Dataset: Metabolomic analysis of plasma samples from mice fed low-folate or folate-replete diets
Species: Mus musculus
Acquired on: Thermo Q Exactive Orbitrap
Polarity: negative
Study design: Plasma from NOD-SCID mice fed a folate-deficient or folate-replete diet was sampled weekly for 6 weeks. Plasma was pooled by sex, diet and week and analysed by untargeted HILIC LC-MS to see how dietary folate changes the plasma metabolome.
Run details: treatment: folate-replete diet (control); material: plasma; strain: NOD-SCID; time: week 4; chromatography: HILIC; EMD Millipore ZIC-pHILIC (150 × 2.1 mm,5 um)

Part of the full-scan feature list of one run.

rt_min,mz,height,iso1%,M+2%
9.41,307.068,7.6e4,-,-
9.41,487.179,7.1e4,-,-
9.41,187.062,6.4e4,-,-
9.41,155.108,5.6e4,-,-
9.41,898.078,5.1e4,-,-
9.41,113.061,4.2e4,-,-
9.41,82.030,4.1e4,-,-
9.41,226.013,4.0e4,-,-
9.41,184.962,3.8e4,-,-
9.43,485.026,6.3e4,-,-
9.43,362.079,5.6e4,-,-
9.43,106.981,3.6e4,-,-
9.43,253.003,3.5e4,-,-
9.43,186.115,3.4e4,-,-
9.45,304.071,3.8e5,10,8
9.45,300.040,3.6e5,-,-
9.45,87.045,2.6e5,-,-
9.45,115.004,2.3e5,-,-
9.45,363.075,1.8e5,25,-
9.45,259.058,8.2e4,-,-
9.45,170.119,4.3e4,-,-
9.45,377.003,3.8e4,-,-
9.45,172.143,3.6e4,-,-
9.45,407.049,3.4e4,-,-
9.47,341.110,4.6e5,16,-
9.47,749.087,4.3e5,21,35
9.47,521.034,4.3e5,18,16
9.47,165.020,4.2e5,14,-
9.47,624.070,4.2e5,17,27
9.47,316.035,3.0e5,-,-
9.47,874.102,2.9e5,31,31
9.47,771.069,2.3e5,24,34
9.47,646.052,1.8e5,-,-
9.47,218.067,1.1e5,-,-
9.47,298.024,1.1e5,-,-
9.47,374.038,1.1e5,-,-
9.47,999.115,1.0e5,-,-
9.47,793.048,8.7e4,-,-
9.47,822.582,5.1e4,-,-
9.47,112.988,5.1e4,-,-
9.47,158.127,4.9e4,-,-
9.47,81.953,4.4e4,-,-
9.47,356.977,4.4e4,-,-
9.49,125.005,3.2e5,-,-
9.49,123.972,2.0e5,-,-
9.49,896.083,1.6e5,28,-
9.49,116.935,1.2e5,-,-
9.49,257.078,9.6e4,-,-
9.49,807.293,8.7e4,-,-
9.49,894.592,6.9e4,63,-
9.49,668.032,6.8e4,-,-
9.49,648.047,5.6e4,-,-
9.49,111.020,5.0e4,-,-
9.49,807.473,3.9e4,-,-
9.49,868.575,3.6e4,-,-
9.49,118.041,3.5e4,-,-
9.49,213.187,3.4e4,-,-
9.51,113.036,2.8e5,-,-
9.51,124.044,2.4e5,-,-
9.51,123.970,1.5e5,-,-
9.51,408.046,8.6e4,-,-
9.51,537.008,5.7e4,-,-
9.51,409.100,5.3e4,-,-
9.51,167.108,4.4e4,-,-
9.51,254.035,4.2e4,-,-
9.51,200.057,3.5e4,-,-
9.53,266.089,7.2e4,-,-
9.53,123.996,6.3e4,-,-
9.53,918.063,6.3e4,-,-
9.53,169.124,4.6e4,-,-
9.53,127.015,4.4e4,-,-
9.53,184.062,4.3e4,-,-
9.53,117.056,4.1e4,-,-
9.53,130.023,3.6e4,-,-
9.55,214.833,3.9e5,-,-
9.55,212.835,3.4e5,-,-
9.55,847.598,2.1e5,-,-
9.55,401.947,1.6e5,-,-
9.55,216.831,1.5e5,-,-
9.55,139.007,1.4e5,-,-
9.55,396.020,9.4e4,-,-
9.55,311.111,6.6e4,-,-
9.55,243.018,6.5e4,-,-
9.55,217.072,5.5e4,-,-
9.55,298.973,5.5e4,-,-
9.55,585.127,5.5e4,-,-
9.55,95.025,5.3e4,-,-
9.55,391.104,5.2e4,-,-
9.55,400.951,4.6e4,-,-
9.57,286.978,1.9e5,-,-
9.57,164.000,1.6e5,-,-
9.57,173.046,1.4e5,-,-
9.57,267.073,8.1e4,-,-
9.57,419.958,7.4e4,-,-
9.57,293.082,5.0e4,-,-
9.57,558.988,3.8e4,-,-
9.57,888.123,3.5e4,-,-
9.57,232.083,3.3e4,-,-
9.59,297.973,4.8e5,-,-
9.59,479.925,1.1e5,35,-
9.59,202.120,9.6e4,-,-
9.59,220.808,7.2e4,-,-
9.59,299.970,6.7e4,-,-
9.59,218.807,5.1e4,-,-
9.59,357.940,3.9e4,-,-
9.61,418.002,2.4e5,-,-
9.61,272.008,1.0e5,-,-
9.61,278.043,7.9e4,-,-
9.61,216.811,7.3e4,-,-
9.61,364.093,5.6e4,-,-
9.61,218.011,5.3e4,-,-
9.61,289.003,4.1e4,-,-
9.63,170.834,3.2e5,-,-
9.63,145.051,2.2e5,-,-
9.63,222.044,1.4e5,-,-
9.63,170.046,1.0e5,-,-
9.63,99.045,8.3e4,-,-
9.63,310.997,7.6e4,-,-
9.63,174.829,7.2e4,-,-
9.63,124.046,6.6e4,-,-
9.63,439.056,4.3e4,-,-
9.63,219.809,3.9e4,-,-
9.63,293.100,3.7e4,-,-
9.63,176.827,3.7e4,-,-
9.63,120.070,3.6e4,-,-
9.63,293.011,3.6e4,-,-
9.65,375.951,4.7e5,19,15
9.65,168.837,1.9e5,-,-
9.65,124.004,1.8e5,-,-
9.65,172.830,1.7e5,-,-
9.65,453.928,8.1e4,-,-
9.65,313.052,6.7e4,-,-
9.65,218.811,6.4e4,-,-
9.65,206.011,5.7e4,-,-
9.65,350.115,5.5e4,-,-
9.65,325.079,4.6e4,-,-
9.65,301.060,4.0e4,-,-
9.65,214.811,3.7e4,-,-
9.65,111.045,3.5e4,-,-
9.65,275.054,3.4e4,-,-
9.67,144.067,1.1e5,-,-
9.67,449.109,5.6e4,-,-
9.67,314.041,4.9e4,-,-
9.67,74.994,4.5e4,-,-
9.67,215.812,4.0e4,-,-
9.67,219.171,3.4e4,-,-
9.69,225.100,4.1e5,13,-
9.69,166.030,9.9e4,-,-
9.69,265.020,9.7e4,-,-
9.69,321.131,5.7e4,-,-
9.69,342.099,4.7e4,-,-
9.69,269.965,3.5e4,-,-
9.71,597.602,1.7e5,-,-
9.71,199.073,8.1e4,-,-
9.71,448.200,5.2e4,-,-
9.71,209.935,4.4e4,-,-
9.71,136.992,4.0e4,-,-
9.71,162.961,3.9e4,-,-
9.71,305.012,3.5e4,-,-
9.73,217.083,5.0e5,11,-
9.73,173.958,1.2e5,-,-
9.73,86.025,9.9e4,-,-
9.73,907.900,7.9e4,-,-
9.73,239.066,6.9e4,-,-
9.73,243.063,6.2e4,-,-
9.73,99.660,4.3e4,-,-
9.73,122.968,3.8e4,-,-
9.73,206.047,3.6e4,-,-
9.73,268.902,3.5e4,-,-
9.75,261.073,1.4e5,-,-
9.75,272.087,1.2e5,-,-
9.75,319.028,1.1e5,-,-
9.75,329.031,9.5e4,-,-
9.75,165.093,8.3e4,-,-
9.75,292.892,5.7e4,-,-
9.75,298.915,4.0e4,-,-
9.75,99.715,3.4e4,-,-
9.77,170.997,4.6e5,-,-
9.77,208.935,3.7e5,-,-
9.77,251.032,2.3e5,-,-
9.77,597.936,1.9e5,-,-
9.77,286.912,1.5e5,-,-
9.77,204.052,1.4e5,-,-
9.77,174.955,9.0e4,-,-
9.77,205.072,5.8e4,-,-
9.77,193.036,4.8e4,-,-
9.77,264.109,4.4e4,-,-
9.77,148.062,4.2e4,-,-
9.77,200.057,4.2e4,-,-
9.77,312.732,3.7e4,-,-
9.77,232.047,3.6e4,-,-
9.77,164.036,3.4e4,-,-
9.77,187.098,3.4e4,-,-
9.77,242.052,3.4e4,-,-
9.78,232.925,4.5e5,-,-
9.78,231.060,2.6e5,-,-
9.78,265.083,2.4e5,-,-
9.78,210.932,1.7e5,-,-
9.78,288.106,1.4e5,-,-
9.78,239.141,1.1e5,-,-
9.78,307.115,9.3e4,-,-
9.78,288.909,9.1e4,-,-
9.78,161.057,9.0e4,-,-
9.78,598.270,8.8e4,-,-
9.78,233.925,8.3e4,-,-
9.78,337.969,8.1e4,-,-
9.78,144.028,7.8e4,-,-
9.78,308.043,7.7e4,-,-
9.78,234.922,7.1e4,-,-
9.78,447.949,6.8e4,-,-
9.78,388.015,6.5e4,-,-
9.78,72.009,6.2e4,-,-
9.78,182.013,6.0e4,-,-
9.78,166.011,5.8e4,-,-
9.78,215.093,4.8e4,-,-
9.78,310.903,4.6e4,-,-
9.78,148.034,4.6e4,-,-
9.78,277.145,4.4e4,-,-
9.78,257.925,4.4e4,-,-
9.78,273.015,4.2e4,-,-
9.78,208.010,3.9e4,-,-
9.78,126.017,3.9e4,-,-
9.78,255.040,3.8e4,-,-
9.78,219.088,3.6e4,-,-
9.78,296.063,3.6e4,-,-
9.78,231.982,3.5e4,-,-
9.80,74.025,4.8e5,-,-
9.80,139.007,3.5e5,-,-
9.80,77.029,1.2e5,-,-
9.80,355.979,1.0e5,-,-
9.80,175.062,8.9e4,-,-
9.80,235.067,8.7e4,-,-
9.80,236.031,7.3e4,-,-
9.80,908.402,7.2e4,62,-
9.80,279.000,6.6e4,-,-
9.80,279.998,6.1e4,-,-
9.80,253.042,5.0e4,-,-
9.80,227.093,4.0e4,-,-
9.80,199.098,3.9e4,-,-
9.80,144.016,3.9e4,-,-
9.80,144.046,3.7e4,-,-
9.82,340.068,2.8e5,30,-
9.82,282.008,1.5e5,-,-
9.82,194.906,1.4e5,-,-
9.82,238.109,1.3e5,-,-
9.82,337.079,9.1e4,-,-
9.82,238.040,8.6e4,-,-
9.82,294.180,7.0e4,-,-
9.82,292.085,6.5e4,-,-
9.82,265.148,6.2e4,-,-
9.82,465.306,4.4e4,-,-
9.82,229.072,4.1e4,-,-
9.82,213.077,4.1e4,-,-
9.82,170.083,3.9e4,-,-
9.82,858.528,3.6e4,-,-
9.82,219.993,3.5e4,-,-
9.82,285.135,3.4e4,-,-
9.84,382.101,4.7e5,17,-
9.84,129.020,3.9e5,-,-
9.84,329.125,9.8e4,-,-
9.84,302.056,8.8e4,-,-
9.84,273.071,7.2e4,-,-
9.84,315.025,4.3e4,-,-
9.86,301.114,9.6e4,-,-
9.86,260.078,6.6e4,-,-
9.86,152.053,6.3e4,-,-
9.86,310.131,3.9e4,-,-
9.88,168.028,3.8e5,7,-
9.88,293.043,1.3e5,-,-
9.88,146.039,1.2e5,-,-
9.88,397.990,1.1e5,-,-
9.88,191.057,1.1e5,-,-
9.88,320.012,9.4e4,-,-
9.88,189.041,7.7e4,-,-
9.88,299.057,7.5e4,-,-
9.88,483.138,5.5e4,-,-
9.88,208.021,5.3e4,-,-
9.88,145.999,5.2e4,-,-
9.88,411.128,4.8e4,-,-
9.88,389.145,4.6e4,-,-
9.88,361.046,4.1e4,-,-
9.88,307.105,3.9e4,-,-
9.88,137.105,3.8e4,-,-
9.90,102.056,4.8e5,-,-
9.90,151.057,3.9e5,-,-
9.90,107.067,1.8e5,-,-
9.90,337.063,8.3e4,-,-
9.90,133.046,6.7e4,-,-
9.90,127.040,6.3e4,-,-
9.90,327.109,6.1e4,-,-
9.90,184.002,5.6e4,-,-
9.90,404.004,4.9e4,-,-
9.90,296.764,4.7e4,-,-
9.90,326.026,4.6e4,-,-
9.90,343.067,4.1e4,-,-
9.90,186.115,3.5e4,-,-
9.92,321.086,2.5e5,-,-
9.92,299.104,2.3e5,-,-
9.92,365.106,2.2e5,-,-
9.92,321.096,2.1e5,-,-
9.92,315.082,2.1e5,-,-
9.92,129.033,1.3e5,-,-
9.92,343.078,7.8e4,-,-
9.92,818.858,7.7e4,86,-
9.92,151.063,6.7e4,-,-
9.92,174.083,6.3e4,-,-
9.92,182.059,5.2e4,-,-
9.92,381.081,4.2e4,-,-
9.92,357.135,4.1e4,-,-
9.92,359.099,4.0e4,-,-
9.94,343.124,5.0e5,12,-
9.94,349.138,2.6e5,-,-
9.94,321.142,9.0e4,-,-
9.94,343.113,7.3e4,-,-
9.94,365.060,6.3e4,-,-
9.94,244.060,4.4e4,-,-
9.94,250.020,3.8e4,-,-
9.94,582.256,3.7e4,-,-
9.96,157.062,1.2e5,-,-
9.96,371.120,1.1e5,-,-
9.96,132.080,1.0e5,-,-
9.96,393.149,8.1e4,-,-
9.96,203.068,6.3e4,-,-
9.96,356.041,6.2e4,-,-
9.96,516.205,5.6e4,-,-
9.96,562.185,5.1e4,-,-
9.96,327.156,4.6e4,-,-
9.96,387.141,3.6e4,-,-
9.96,144.046,3.6e4,-,-
9.96,178.060,3.3e4,-,-
9.98,306.077,3.8e5,-,-
9.98,177.041,1.7e5,-,-
9.98,385.177,1.5e5,22,-
9.98,236.063,1.3e5,-,-
9.98,426.032,8.4e4,-,-
9.98,309.081,8.2e4,-,-
9.98,268.050,8.2e4,-,-
9.98,568.246,8.0e4,-,-
9.98,212.045,6.9e4,-,-
9.98,269.076,5.4e4,-,-
9.98,305.088,4.4e4,-,-
9.98,408.021,4.3e4,-,-
9.98,144.112,3.4e4,-,-
10.00,283.105,2.8e5,11,-
10.00,348.055,2.4e5,-,-
10.00,185.057,9.5e4,-,-
10.00,175.086,9.0e4,-,-
10.00,175.038,4.4e4,-,-
10.00,292.768,4.2e4,-,-
10.00,302.036,4.1e4,-,-
10.00,254.061,3.7e4,-,-
10.02,363.133,3.5e4,-,-
10.04,142.051,1.9e5,-,-
10.04,267.073,9.1e4,-,-
10.04,307.081,5.1e4,-,-
10.04,379.122,5.0e4,-,-
10.04,252.019,4.6e4,-,-
10.04,155.035,4.4e4,-,-
10.04,328.059,3.7e4,-,-
10.04,262.094,3.4e4,-,-
10.06,245.013,1.6e5,-,-
10.06,334.119,9.4e4,-,-
10.06,329.109,7.1e4,-,-
10.06,137.046,6.3e4,-,-
10.06,356.101,4.0e4,-,-
10.08,182.044,1.8e5,-,-
10.08,115.004,1.6e5,-,-
10.08,207.831,1.3e5,-,-
10.08,139.045,1.1e5,-,-
10.08,872.606,7.3e4,-,-
10.08,284.038,6.1e4,-,-
10.08,320.092,5.5e4,-,-
10.08,251.004,4.2e4,-,-
10.10,92.048,3.6e5,-,-
10.10,136.038,3.3e5,-,-
10.10,136.044,3.0e5,-,-
10.10,133.028,2.2e5,-,-
10.10,119.017,2.1e5,-,-
10.10,292.061,2.0e5,-,-
10.10,297.071,1.7e5,-,-
10.10,119.030,1.1e5,-,-
10.10,199.016,7.7e4,-,-
10.10,74.025,6.9e4,-,-
10.10,218.068,6.8e4,-,-
10.10,287.050,6.1e4,-,-
10.10,222.037,4.7e4,-,-
10.10,279.028,4.0e4,-,-
10.10,260.125,4.0e4,-,-
10.12,154.013,1.7e5,-,-
10.12,383.974,7.2e4,-,-
10.12,243.063,3.3e4,-,-
10.14,388.984,1.4e5,-,-
10.14,331.037,8.8e4,-,-
10.14,311.007,6.0e4,-,-
10.14,194.005,5.7e4,-,-
10.14,624.149,5.6e4,-,-
10.14,174.997,4.4e4,-,-
10.14,479.158,4.3e4,-,-
10.14,211.098,4.2e4,-,-
10.14,240.001,3.5e4,-,-
